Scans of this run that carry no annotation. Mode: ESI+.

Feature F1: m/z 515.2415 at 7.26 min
strong (>30%): 237.1096 137.0575 123.0417
medium (5-30%): 325.1624 197.0781 195.0991 193.0836 181.0833 179.0677 121.0624

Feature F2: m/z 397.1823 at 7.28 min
strong (>30%): 397.1810 237.1099 209.0786 123.0417
medium (5-30%): 323.1485 267.1205 207.0995 193.0837 179.0672 137.0574

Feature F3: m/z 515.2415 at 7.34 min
strong (>30%): 237.1096 137.0575 123.0417
medium (5-30%): 515.2435 251.1255 197.0785 195.0996 193.0834 181.0835 179.0680

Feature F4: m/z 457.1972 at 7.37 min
strong (>30%): 137.0574 123.0416
medium (5-30%): 253.1052 237.1105 197.0783 195.0993 193.0832 181.0834 179.0684 121.0628

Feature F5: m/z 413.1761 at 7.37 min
strong (>30%): 413.1775 223.0947 209.0788 137.0579 123.0417
medium (5-30%): 283.1166 253.1045 251.0887 193.0832 121.0626

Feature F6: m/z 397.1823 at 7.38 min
strong (>30%): 397.1807 237.1102 209.0786 123.0418
medium (5-30%): 267.1201 207.0993 193.0836 181.0837 179.0679 137.0575

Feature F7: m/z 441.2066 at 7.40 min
strong (>30%): 441.2029 251.1257 237.1099 137.0576 123.0417
medium (5-30%): 311.1479 197.0790 193.0838 181.0838 179.0686

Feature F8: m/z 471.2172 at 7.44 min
strong (>30%): 471.2133 209.0787 123.0417
medium (5-30%): 283.1158 281.1364 267.1203 237.1099 197.0780 193.0837 137.0576

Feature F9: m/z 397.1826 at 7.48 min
strong (>30%): 397.1806 237.1099 209.0786 123.0418
medium (5-30%): 323.1454 267.1206 207.0993 193.0836 179.0684 137.0574

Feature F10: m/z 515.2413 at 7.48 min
strong (>30%): 237.1104 137.0576 123.0418
medium (5-30%): 515.2370 251.1260 197.0784 195.0995 181.0837 179.0681 121.0625

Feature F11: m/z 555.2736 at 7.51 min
strong (>30%): 555.2729 237.1098 137.0573 123.0419
medium (5-30%): 295.1513 293.1378 209.0791 193.0839 181.0837 179.0682

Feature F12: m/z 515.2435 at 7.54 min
strong (>30%): 237.1096 137.0573 123.0416
medium (5-30%): 385.1840 211.0941 197.0787 193.0833 181.0838 179.0682 175.0340

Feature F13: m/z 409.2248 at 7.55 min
strong (>30%): 409.2235 237.1100 179.0681 123.0416
medium (5-30%): 351.1775 223.0944 195.0992 179.1054 177.0889 137.0574

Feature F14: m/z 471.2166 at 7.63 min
strong (>30%): 471.2142 209.0787 193.0838 137.0574 123.0417
medium (5-30%): 311.1457 283.1158 267.1206 237.1096 197.0786

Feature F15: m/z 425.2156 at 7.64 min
strong (>30%): 425.2119 295.1515 237.1100 179.0680 137.0573 123.0417
medium (5-30%): 195.0996 193.0838 181.0839 177.0890

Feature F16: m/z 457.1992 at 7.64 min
strong (>30%): 137.0574 123.0417
medium (5-30%): 457.1974 253.1050 237.1095 197.0782 195.0993 193.0834 179.0681 121.0622

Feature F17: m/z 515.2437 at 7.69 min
strong (>30%): 515.2392 237.1099 137.0575 123.0417
medium (5-30%): 385.1828 197.0787 195.0990 181.0838 179.0677 175.0344

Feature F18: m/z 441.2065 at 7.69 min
strong (>30%): 441.2017 237.1099 137.0574 123.0417
medium (5-30%): 311.1468 253.1055 251.1257 197.0787 193.0835 179.0677

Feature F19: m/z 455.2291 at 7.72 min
strong (>30%): 455.2241 267.1201 237.1104 209.0786 193.0839 123.0416
medium (5-30%): 295.1500 251.1249 181.0835 137.0570

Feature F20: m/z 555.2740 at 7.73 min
strong (>30%): 237.1105 137.0576 123.0418
medium (5-30%): 267.1204 251.1255 209.0792 195.0993 193.0833 181.0843 179.0684

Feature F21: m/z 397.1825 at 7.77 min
strong (>30%): 397.1806 237.1101 209.0786 123.0417
medium (5-30%): 323.1463 267.1216 207.0995 193.0837 179.0686 137.0575

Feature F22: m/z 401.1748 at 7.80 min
strong (>30%): 401.1725 197.0784 137.0572 123.0417
medium (5-30%): 312.2994 271.1159 211.0943 179.0688 165.0522 121.0625

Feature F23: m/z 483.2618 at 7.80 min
strong (>30%): 483.2590 295.1517 237.1098 195.0991 181.0836 179.0681 137.0574 123.0417
medium (5-30%): 251.1253 193.0836

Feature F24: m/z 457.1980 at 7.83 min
strong (>30%): 137.0573 123.0418
medium (5-30%): 267.1201 237.1099 197.0786 195.0994 193.0836 181.0839 179.0681 121.0621

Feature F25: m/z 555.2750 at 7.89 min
strong (>30%): 237.1099 137.0572 123.0417
medium (5-30%): 311.1464 277.1414 209.0784 195.0989 181.0841 179.0678 177.0886

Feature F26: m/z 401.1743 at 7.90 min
strong (>30%): 401.1720 197.0783 137.0574 123.0417
medium (5-30%): 327.1405 312.2982 271.1159 211.0941 179.0674 121.0626

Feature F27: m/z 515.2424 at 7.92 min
strong (>30%): 237.1097 197.0783 137.0573 123.0416
medium (5-30%): 385.1819 311.1455 195.0992 181.0834 179.0679 175.0341

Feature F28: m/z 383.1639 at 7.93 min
strong (>30%): 383.1663 253.1051 237.1101 137.0574 123.0417 121.0625
medium (5-30%): 295.1524 195.0991 193.0836 179.0678

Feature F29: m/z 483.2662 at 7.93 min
strong (>30%): 483.2600 295.1513 237.1098 195.0993 181.0834 137.0572 123.0417
medium (5-30%): 311.1465 179.0681 121.0625

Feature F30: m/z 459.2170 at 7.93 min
strong (>30%): 459.2160 237.1103 197.0786 137.0574 123.0417
medium (5-30%): 311.1472 255.1201 251.1256 193.0833 179.0681

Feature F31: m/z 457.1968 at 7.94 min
strong (>30%): 137.0574 123.0417
medium (5-30%): 295.1517 253.1036 237.1106 197.0782 193.0843 181.0839 179.0685 121.0624

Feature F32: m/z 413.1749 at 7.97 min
strong (>30%): 413.1773 283.1157 223.0942 209.0784 123.0418
medium (5-30%): 251.0885 237.1094 179.0681 137.0573 121.0623

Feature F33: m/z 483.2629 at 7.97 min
strong (>30%): 483.2569 295.1523 237.1101 123.0417
medium (5-30%): 251.1257 195.0992 193.0831 181.0840 179.0683 137.0572

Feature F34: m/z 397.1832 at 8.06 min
strong (>30%): 397.1804 237.1099 209.0786 193.0833 123.0417
medium (5-30%): 267.1207 207.0998 181.0840 179.0684 137.0571

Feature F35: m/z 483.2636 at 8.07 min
strong (>30%): 483.2588 123.0418
medium (5-30%): 295.1521 253.1062 237.1102 235.1305 195.0993 181.0836 137.0571 121.0636

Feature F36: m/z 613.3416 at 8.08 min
strong (>30%): 613.3410
medium (5-30%): 599.7340 599.5350 599.3344 597.8879 591.1618 590.9916 572.9180 572.7178 572.5201

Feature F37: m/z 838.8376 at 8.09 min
strong (>30%): 226.9518 158.9642
medium (5-30%): 430.9139 362.9265 294.9392 90.9767
weak (<5%): 498.9021

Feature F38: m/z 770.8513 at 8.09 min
strong (>30%): 226.9517 158.9642
medium (5-30%): 430.9142 362.9263 90.9767
weak (<5%): 757.6210 294.9379

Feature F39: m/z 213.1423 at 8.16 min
strong (>30%): 213.1419
medium (5-30%): 197.1109 195.1311 179.0997 145.0428 131.0272 129.0479
weak (<5%): 113.0165 84.9599 82.9451

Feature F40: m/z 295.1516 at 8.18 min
strong (>30%): 295.1517 237.1099 158.9642 90.9767
medium (5-30%): 248.9303 226.9517 195.0992 179.0679 123.0417
weak (<5%): 80.9479

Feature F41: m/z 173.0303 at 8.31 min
strong (>30%): 150.0143 122.0193
medium (5-30%): 149.9406 132.0036 99.0034
weak (<5%): 173.0303 131.9298 90.9034

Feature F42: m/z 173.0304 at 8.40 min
strong (>30%): 150.0144 122.0194
medium (5-30%): 149.9406 132.0037 99.0033
weak (<5%): 131.9300 90.9034

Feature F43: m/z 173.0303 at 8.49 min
strong (>30%): 150.0143 122.0193
medium (5-30%): 149.9406 132.0037 131.9299 99.0033 90.9034
weak (<5%): 173.0302 113.0232

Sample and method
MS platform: Q Exactive
Run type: pooled QC
Data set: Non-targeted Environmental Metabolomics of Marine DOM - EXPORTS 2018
